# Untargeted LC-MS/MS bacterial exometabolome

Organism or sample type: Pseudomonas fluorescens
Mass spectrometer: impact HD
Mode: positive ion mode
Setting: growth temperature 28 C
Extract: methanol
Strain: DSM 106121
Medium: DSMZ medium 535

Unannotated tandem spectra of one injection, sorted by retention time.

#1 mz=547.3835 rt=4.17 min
110.029   5 | 135.080   2 | 153.093   1 | 166.029   3 | 178.103   3 | 223.130   4 | 224.136   1 | 229.130   1 | 234.104   2 | 251.129   41 | 252.131   6 | 406.294   3 | 462.289   2 | 463.291   1 | 474.366   1 | 519.385   2 | 520.391   1 | 529.372   5 | 530.371   2 | 547.383   100

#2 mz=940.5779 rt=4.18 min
101.029   7 | 200.076   23 | 217.094   41 | 229.131   14 | 257.108   9 | 270.224   12 | 271.120   46 | 272.120   9 | 274.121   20 | 298.223   53 | 299.159   10 | 299.222   14 | 342.198   10 | 356.178   12 | 369.262   12 | 370.196   17 | 386.293   10 | 423.354   30 | 424.356   11 | 427.221   20 | 441.365   24 | 444.242   16 | 497.328   59 | 498.333   15 | 554.353   29 | 555.360   12 | 568.369   100 | 569.373   34 | 572.304   20 | 643.342   29 | 644.351   10 | 653.426   23 | 667.440   43 | 668.445   16 | 724.462   32 | 725.466   19

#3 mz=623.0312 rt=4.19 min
331.939   6 | 351.948   4 | 393.959   13 | 413.967   10 | 415.963   12 | 455.981   14 | 475.987   16 | 477.983   31 | 540.003   75 | 541.006   8 | 558.014   27 | 623.031   100

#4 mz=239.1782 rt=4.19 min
79.006   7 | 81.022   8 | 91.010   5 | 93.024   8 | 95.002   3 | 95.043   9 | 98.931   100 | 99.934   4 | 100.933   5 | 105.025   7 | 107.048   4 | 116.945   48 | 121.061   7 | 123.038   4 | 127.073   6 | 134.961   35 | 137.062   4 | 145.065   4 | 147.085   4 | 152.974   32 | 176.973   4 | 194.986   7 | 212.985   4

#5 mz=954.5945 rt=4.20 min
200.076   16 | 217.093   23 | 270.224   11 | 271.120   23 | 288.137   4 | 298.221   34 | 299.153   8 | 299.225   7 | 342.161   3 | 342.201   6 | 353.170   7 | 369.263   11 | 370.198   23 | 371.199   4 | 386.290   7 | 388.208   5 | 424.211   5 | 441.238   20 | 442.241   3 | 458.255   5 | 459.251   7 | 497.328   40 | 498.331   11 | 551.342   5 | 568.368   100 | 569.371   29 | 570.373   6 | 586.321   5 | 639.444   3 | 657.357   4 | 667.441   58 | 668.444   23 | 669.447   6 | 738.479   60 | 739.485   25 | 740.484   6

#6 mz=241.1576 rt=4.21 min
67.001   7 | 70.012   5 | 71.900   5 | 79.005   16 | 91.009   17 | 93.025   27 | 95.041   9 | 98.931   100 | 105.001   8 | 105.026   9 | 107.042   11 | 109.059   24 | 110.031   12 | 116.946   55 | 117.032   8 | 119.046   9 | 121.063   9 | 125.020   9 | 127.073   12 | 134.959   40 | 135.079   11 | 139.966   11 | 147.088   5 | 152.975   30 | 155.106   5 | 177.136   11 | 187.118   6 | 195.147   5 | 223.147   6

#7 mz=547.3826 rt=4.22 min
70.013   2 | 93.023   1 | 102.009   1 | 110.027   3 | 129.064   1 | 135.080   1 | 136.040   2 | 153.096   1 | 166.029   2 | 178.102   2 | 183.118   1 | 211.047   1 | 211.116   2 | 215.110   1 | 217.107   2 | 221.061   1 | 223.132   4 | 229.131   5 | 234.104   1 | 235.101   1 | 244.145   1 | 251.129   41 | 252.131   5 | 253.130   1 | 303.139   1 | 337.089   1 | 337.215   1 | 406.299   4 | 418.296   1 | 462.288   2 | 463.297   2 | 474.370   1 | 519.386   4 | 529.370   9 | 530.369   2 | 547.383   100

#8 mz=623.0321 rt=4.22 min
289.924   7 | 329.942   4 | 331.939   8 | 351.947   6 | 353.940   4 | 393.961   16 | 413.967   9 | 415.964   9 | 455.979   14 | 457.974   4 | 475.985   15 | 477.983   29 | 496.767   6 | 497.271   4 | 540.004   76 | 541.007   11 | 558.014   27 | 623.033   100

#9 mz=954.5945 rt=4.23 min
200.076   20 | 217.094   27 | 218.098   4 | 270.224   14 | 271.121   25 | 272.123   4 | 288.139   4 | 298.221   48 | 299.155   9 | 299.226   6 | 342.167   4 | 342.199   8 | 353.171   9 | 369.264   13 | 370.197   25 | 386.293   10 | 388.210   5 | 424.211   5 | 441.238   18 | 442.241   6 | 458.254   5 | 459.249   7 | 497.330   44 | 498.332   15 | 551.340   7 | 568.369   100 | 569.372   27 | 570.374   6 | 586.320   5 | 667.441   62 | 668.445   23 | 669.444   5 | 738.479   57 | 739.482   24 | 740.487   8 | 741.421   11

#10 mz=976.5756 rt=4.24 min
70.015   1 | 229.131   2 | 230.087   1 | 245.099   1 | 303.142   1 | 326.200   1 | 336.247   1 | 353.179   1 | 360.184   1 | 370.190   1 | 427.249   1 | 459.256   1 | 473.269   1 | 497.326   1 | 568.363   1 | 594.309   1 | 717.189   2 | 718.194   1 | 719.189   1 | 721.198   1 | 722.194   1 | 738.481   1 | 739.486   1 | 760.399   1 | 820.411   1 | 839.455   1 | 875.525   2 | 914.581   1 | 915.569   1 | 932.538   1 | 935.502   1 | 958.566   1 | 973.529   1 | 974.401   1 | 974.540   1 | 976.578   100

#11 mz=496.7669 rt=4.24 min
70.013   8 | 110.029   15 | 120.040   11 | 130.026   9 | 188.043   41 | 208.083   10 | 214.132   8 | 217.096   8 | 239.092   8 | 270.134   21 | 284.096   8 | 287.159   100 | 331.184   8 | 339.186   24 | 339.684   16 | 368.163   16 | 368.660   12 | 374.705   32 | 375.204   12 | 378.678   25 | 379.184   14 | 387.685   15 | 388.188   15 | 409.683   10 | 437.236   15 | 446.242   87 | 446.740   45 | 447.242   18 | 456.757   16 | 465.766   94 | 466.269   72 | 466.768   18 | 474.758   13 | 487.757   16 | 488.268   16 | 496.767   85

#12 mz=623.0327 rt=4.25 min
289.926   4 | 291.924   4 | 329.942   4 | 331.940   7 | 333.937   4 | 351.948   5 | 393.960   10 | 413.969   8 | 415.963   10 | 455.980   13 | 457.978   5 | 475.989   15 | 477.985   32 | 540.004   72 | 541.007   10 | 558.014   26 | 559.018   4 | 623.032   100

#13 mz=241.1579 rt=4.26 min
81.021   6 | 91.010   5 | 93.025   5 | 95.005   4 | 98.930   100 | 107.042   6 | 110.026   6 | 116.945   74 | 119.921   9 | 127.074   7 | 134.960   45 | 152.972   23 | 158.963   4 | 161.096   4 | 169.049   5 | 176.976   6 | 180.950   5

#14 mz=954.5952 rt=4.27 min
200.076   19 | 217.094   30 | 270.223   12 | 271.120   26 | 288.138   7 | 298.222   46 | 299.156   10 | 299.223   6 | 342.167   5 | 344.167   7 | 353.169   8 | 369.264   13 | 370.197   24 | 371.202   5 | 386.292   10 | 398.234   9 | 424.212   5 | 441.238   17 | 442.238   5 | 458.252   6 | 459.254   7 | 497.331   39 | 498.332   10 | 551.340   8 | 568.370   100 | 569.372   33 | 586.318   7 | 639.445   7 | 667.440   59 | 668.443   26 | 669.449   5 | 738.479   54 | 739.481   22 | 740.489   5 | 741.422   28 | 742.426   11

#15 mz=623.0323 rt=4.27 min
331.939   8 | 351.948   6 | 353.945   4 | 393.960   10 | 413.968   11 | 415.964   9 | 455.979   13 | 475.988   18 | 477.983   29 | 540.004   82 | 541.007   10 | 558.013   29 | 559.020   4 | 623.032   100

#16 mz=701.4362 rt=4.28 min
86.049   6 | 116.032   3 | 140.035   100 | 141.036   11 | 173.062   36 | 174.057   3 | 183.119   3 | 215.076   5 | 226.192   5 | 227.091   3 | 229.131   7 | 239.079   4 | 243.115   3 | 244.207   6 | 250.137   3 | 263.124   3 | 265.100   7 | 283.111   11 | 286.116   3 | 294.130   3 | 301.122   11 | 309.038   3 | 319.136   11 | 320.135   4 | 360.183   4 | 361.177   3 | 383.279   31 | 384.281   7 | 386.160   3 | 529.343   16 | 537.358   7 | 555.369   19 | 556.378   6 | 647.407   5 | 665.415   4 | 701.434   13

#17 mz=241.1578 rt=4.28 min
98.932   100 | 100.927   8 | 107.042   12 | 109.058   13 | 116.946   88 | 121.062   10 | 134.960   53 | 137.024   6 | 152.974   45 | 167.952   10 | 176.975   7 | 200.989   8 | 211.060   5

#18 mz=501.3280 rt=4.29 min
70.014   14 | 84.033   11 | 86.049   19 | 118.022   5 | 120.039   6 | 129.064   9 | 130.028   12 | 132.044   8 | 136.037   11 | 145.041   6 | 146.025   18 | 147.027   6 | 156.047   5 | 158.083   28 | 159.061   7 | 175.088   8 | 183.082   6 | 188.042   98 | 189.047   10 | 199.077   5 | 214.136   11 | 215.137   11 | 229.130   14 | 230.091   10 | 245.102   7 | 249.077   5 | 265.133   6 | 267.104   5 | 270.126   27 | 271.137   8 | 279.209   5 | 287.157   100 | 288.161   24 | 303.137   7 | 351.148   5 | 359.203   6

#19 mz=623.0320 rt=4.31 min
289.925   6 | 290.912   4 | 331.939   9 | 351.947   6 | 393.959   15 | 413.968   11 | 415.964   12 | 455.980   15 | 457.974   5 | 475.989   19 | 477.983   33 | 478.981   4 | 540.004   79 | 541.009   5 | 558.014   31 | 623.032   100

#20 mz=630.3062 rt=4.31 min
70.014   5 | 110.030   5 | 115.045   3 | 120.040   3 | 148.984   6 | 155.046   4 | 175.087   3 | 183.119   4 | 211.118   4 | 229.131   49 | 230.134   10 | 244.109   10 | 261.066   3 | 279.073   4 | 279.215   6 | 297.158   4 | 307.067   17 | 308.071   6 | 326.186   3 | 353.138   3 | 359.205   4 | 371.203   7 | 372.161   10 | 373.166   5 | 374.150   100 | 375.152   22 | 376.159   4 | 400.158   29 | 401.159   13 | 402.143   9 | 403.156   3 | 476.174   3 | 494.186   7 | 519.218   3 | 627.287   6 | 628.305   5

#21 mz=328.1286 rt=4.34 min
70.015   5 | 104.990   4 | 110.031   4 | 149.023   20 | 150.936   8 | 151.117   5 | 193.101   4 | 208.074   6 | 209.092   33 | 210.092   5 | 211.100   5 | 227.085   20 | 229.087   11 | 232.085   5 | 237.089   35 | 238.090   47 | 239.093   13 | 245.098   12 | 246.098   7 | 250.093   6 | 251.097   7 | 251.148   4 | 255.100   11 | 257.098   7 | 258.102   14 | 259.096   13 | 266.104   8 | 268.101   61 | 269.104   8 | 275.111   10 | 276.120   6 | 289.109   12 | 298.116   100 | 299.118   12 | 311.165   5 | 326.190   5

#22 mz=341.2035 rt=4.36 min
95.040   11 | 137.097   10 | 154.041   9 | 161.099   10 | 163.047   11 | 174.997   6 | 185.021   9 | 189.015   10 | 193.011   6 | 197.022   11 | 201.017   7 | 203.033   22 | 207.028   11 | 211.039   13 | 211.075   11 | 215.034   26 | 217.052   9 | 219.028   6 | 221.047   10 | 229.049   19 | 229.088   33 | 233.046   11 | 235.074   6 | 245.122   13 | 247.064   14 | 247.099   7 | 253.090   31 | 259.107   62 | 260.109   9 | 261.119   6 | 263.132   8 | 271.103   100 | 272.107   10 | 289.114   60 | 290.122   10 | 307.129   16

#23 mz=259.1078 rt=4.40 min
83.998   6 | 86.049   100 | 98.931   51 | 109.060   5 | 110.030   7 | 116.945   30 | 123.041   5 | 132.064   50 | 134.960   15 | 144.010   5 | 150.052   5 | 152.975   11 | 176.991   5 | 217.052   5 | 259.108   18

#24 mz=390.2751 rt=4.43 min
191.151   4 | 209.103   5 | 209.164   4 | 226.193   18 | 227.196   3 | 244.206   7 | 292.185   9 | 293.169   6 | 302.170   11 | 358.237   2 | 376.249   100 | 377.252   9

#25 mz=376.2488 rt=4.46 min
69.017   1 | 70.014   1 | 93.023   1 | 95.039   1 | 110.028   1 | 119.043   1 | 123.076   1 | 125.032   3 | 126.015   3 | 135.078   1 | 147.083   1 | 208.118   5 | 209.103   20 | 210.104   4 | 214.031   1 | 218.105   6 | 219.093   2 | 228.087   1 | 243.190   1 | 252.949   1 | 274.172   2 | 275.156   12 | 276.159   2 | 279.221   1 | 292.185   29 | 292.967   1 | 293.170   18 | 294.177   2 | 302.171   26 | 303.174   4 | 319.200   1 | 335.182   1 | 343.212   1 | 348.246   1 | 358.236   3 | 376.248   100

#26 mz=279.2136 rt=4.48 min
67.002   12 | 79.005   33 | 81.021   48 | 83.037   8 | 91.008   30 | 93.024   100 | 94.028   9 | 95.040   66 | 98.931   11 | 105.002   10 | 105.028   26 | 107.043   74 | 109.059   34 | 119.046   14 | 121.026   15 | 121.062   56 | 123.039   7 | 123.078   11 | 131.048   22 | 133.065   13 | 135.043   28 | 135.080   26 | 145.067   21 | 147.082   9 | 149.062   29 | 149.098   14 | 159.083   12 | 163.079   9 | 173.101   7 | 176.959   7 | 187.121   10 | 194.971   7 | 218.087   7 | 219.187   16 | 243.190   13 | 261.200   12

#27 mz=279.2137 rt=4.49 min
67.001   8 | 79.005   30 | 81.022   31 | 91.010   17 | 93.024   100 | 94.029   14 | 95.041   68 | 98.931   18 | 105.027   25 | 107.043   47 | 108.043   8 | 109.060   25 | 110.063   8 | 111.002   9 | 116.947   8 | 117.029   21 | 121.025   9 | 121.061   44 | 130.026   9 | 131.047   31 | 133.062   8 | 134.960   8 | 135.044   24 | 135.080   41 | 145.065   9 | 147.080   10 | 149.062   18 | 149.101   10 | 159.082   10 | 161.098   14 | 191.115   9 | 194.968   10 | 205.067   9 | 219.185   14 | 233.109   13 | 257.083   10

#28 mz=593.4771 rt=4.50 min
81.021   16 | 93.024   13 | 95.040   12 | 107.043   10 | 109.058   27 | 110.030   12 | 121.025   14 | 123.077   12 | 131.047   16 | 135.042   11 | 135.081   16 | 137.096   22 | 147.082   13 | 149.062   17 | 153.058   22 | 161.100   15 | 167.075   12 | 177.096   13 | 181.093   14 | 195.111   11 | 219.186   18 | 223.140   12 | 235.066   11 | 238.111   13 | 243.188   40 | 244.193   16 | 251.127   15 | 261.203   29 | 279.214   100 | 280.216   21 | 297.225   49 | 332.134   14 | 337.089   12 | 337.224   12 | 398.231   12 | 557.458   13

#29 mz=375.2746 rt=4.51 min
59.990   14 | 81.022   8 | 83.039   3 | 87.009   3 | 95.040   10 | 97.057   5 | 105.023   100 | 106.027   6 | 109.059   8 | 119.046   3 | 123.078   5 | 125.033   4 | 126.016   4 | 133.063   6 | 137.096   3 | 147.081   3 | 193.165   8 | 208.119   7 | 209.103   24 | 210.090   4 | 211.179   10 | 217.172   5 | 218.106   14 | 219.089   5 | 235.184   4 | 252.212   3 | 274.173   3 | 275.157   12 | 292.185   47 | 293.171   22 | 294.174   3 | 294.226   8 | 302.171   49 | 303.174   9 | 312.238   3 | 358.239   5

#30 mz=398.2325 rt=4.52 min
110.028   1 | 151.015   1 | 169.028   1 | 337.211   1 | 379.247   1 | 380.253   1 | 398.232   100
